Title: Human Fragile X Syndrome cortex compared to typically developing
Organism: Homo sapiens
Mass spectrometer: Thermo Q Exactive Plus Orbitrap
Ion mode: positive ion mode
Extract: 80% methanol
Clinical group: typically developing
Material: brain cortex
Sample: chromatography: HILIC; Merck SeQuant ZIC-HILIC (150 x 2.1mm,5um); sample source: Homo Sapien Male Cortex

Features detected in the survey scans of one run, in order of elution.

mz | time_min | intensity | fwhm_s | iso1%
884.630 | 12.05 | 8.5e4 | 16 | -
934.108 | 12.07 | 1.0e5 | 12 | -
857.268 | 12.07 | 7.8e4 | 9 | -
157.170 | 12.09 | 6.0e5 | 67 | 11
670.865 | 12.09 | 1.7e5 | 15 | -
650.898 | 12.09 | 1.5e5 | 9 | -
186.944 | 12.09 | 7.9e4 | 16 | -
147.065 | 12.09 | 6.1e4 | 22 | -
659.516 | 12.12 | 7.9e4 | 9 | -
857.469 | 12.12 | 7.8e4 | 25 | -
156.158 | 12.12 | 6.6e4 | 22 | -
159.157 | 12.12 | 4.6e4 | 16 | -
128.954 | 12.14 | 2.2e5 | 61 | -
612.695 | 12.14 | 1.3e5 | 32 | -
670.748 | 12.14 | 1.2e5 | 16 | -
705.472 | 12.14 | 7.1e4 | 23 | -
714.392 | 12.14 | 6.7e4 | 9 | -
83.050 | 12.14 | 5.9e4 | 13 | -
156.102 | 12.14 | 5.3e4 | 12 | -
933.775 | 12.17 | 1.6e5 | 16 | -
779.426 | 12.17 | 9.0e4 | 32 | -
988.524 | 12.19 | 1.5e5 | 26 | -
988.762 | 12.19 | 1.2e5 | 18 | -
487.213 | 12.19 | 6.0e4 | 13 | -
122.007 | 12.22 | 5.9e4 | 29 | -
691.134 | 12.24 | 1.1e5 | 13 | -
604.550 | 12.24 | 7.6e4 | 10 | -
156.138 | 12.24 | 4.5e4 | 10 | -
72.045 | 12.26 | 5.9e4 | 28 | -
142.123 | 12.26 | 4.9e4 | 18 | -
161.980 | 12.29 | 5.0e4 | 6 | -
123.081 | 12.29 | 4.5e4 | 13 | -
705.390 | 12.31 | 1.3e5 | 10 | -
704.971 | 12.31 | 1.2e5 | 20 | -
612.838 | 12.31 | 9.5e4 | 9 | -
933.996 | 12.31 | 6.0e4 | 13 | -
110.060 | 12.31 | 5.0e4 | 13 | -
714.976 | 12.34 | 1.7e5 | 32 | -
988.467 | 12.36 | 9.9e4 | 20 | -
650.820 | 12.39 | 9.0e4 | 20 | -
705.305 | 12.41 | 2.2e5 | 15 | -
659.978 | 12.41 | 2.1e5 | 12 | -
111.056 | 12.41 | 7.2e4 | 39 | -
249.067 | 12.41 | 7.2e4 | 9 | -
182.165 | 12.41 | 6.0e4 | 35 | -
146.081 | 12.41 | 5.8e4 | 26 | -
193.134 | 12.41 | 5.8e4 | 29 | -
143.040 | 12.41 | 4.6e4 | 9 | -
779.518 | 12.43 | 1.4e5 | 70 | -
933.886 | 12.43 | 1.3e5 | 22 | -
131.163 | 12.43 | 6.4e4 | 34 | -
189.171 | 12.43 | 6.0e4 | 19 | -
289.041 | 12.43 | 6.0e4 | 6 | -
714.893 | 12.46 | 2.4e5 | 17 | -
164.128 | 12.46 | 4.5e4 | 15 | -
659.902 | 12.48 | 2.7e5 | 16 | -
650.975 | 12.48 | 2.1e5 | 7 | -
704.970 | 12.48 | 1.6e5 | 15 | -
769.060 | 12.48 | 1.3e5 | 20 | -
316.285 | 12.48 | 6.5e4 | 31 | -
286.238 | 12.48 | 5.3e4 | 19 | -
659.670 | 12.51 | 2.1e5 | 22 | -
650.898 | 12.51 | 1.4e5 | 9 | -
130.080 | 12.51 | 1.3e5 | 22 | -
779.699 | 12.51 | 1.2e5 | 19 | -
714.391 | 12.51 | 9.2e4 | 15 | -
779.337 | 12.51 | 9.0e4 | 10 | -
714.642 | 12.53 | 3.2e5 | 12 | -
988.584 | 12.53 | 1.4e5 | 25 | -
279.101 | 12.53 | 6.5e4 | 39 | -
147.107 | 12.56 | 2.8e5 | 22 | -
651.051 | 12.56 | 2.1e5 | 17 | -
988.643 | 12.56 | 1.9e5 | 13 | -
988.702 | 12.56 | 1.8e5 | 60 | -
715.060 | 12.56 | 1.3e5 | 55 | -
413.164 | 12.56 | 9.7e4 | 20 | -
82.066 | 12.56 | 9.6e4 | 23 | -
214.155 | 12.56 | 6.9e4 | 6 | -
659.748 | 12.58 | 2.6e5 | 38 | -
218.186 | 12.58 | 2.0e5 | 42 | -
130.090 | 12.58 | 1.6e5 | 20 | -
651.205 | 12.58 | 1.4e5 | 7 | -
933.551 | 12.58 | 8.9e4 | 12 | -
156.138 | 12.58 | 6.2e4 | 30 | -
315.188 | 12.60 | 3.7e5 | 22 | -
276.071 | 12.60 | 1.2e5 | 17 | -
226.086 | 12.60 | 1.0e5 | 32 | -
435.146 | 12.60 | 8.7e4 | 20 | -
490.151 | 12.60 | 6.9e4 | 16 | -
143.118 | 12.60 | 6.6e4 | 29 | -
388.022 | 12.60 | 6.2e4 | 9 | -
115.095 | 12.60 | 5.8e4 | 25 | -
344.059 | 12.63 | 6.5e5 | 19 | 18
112.076 | 12.63 | 2.4e5 | 19 | -
705.055 | 12.63 | 2.2e5 | 13 | -
367.134 | 12.63 | 2.1e5 | 16 | -
366.041 | 12.63 | 1.8e5 | 20 | -
101.108 | 12.63 | 1.4e5 | 23 | -
884.839 | 12.63 | 1.3e5 | 12 | -
360.033 | 12.63 | 1.1e5 | 17 | -
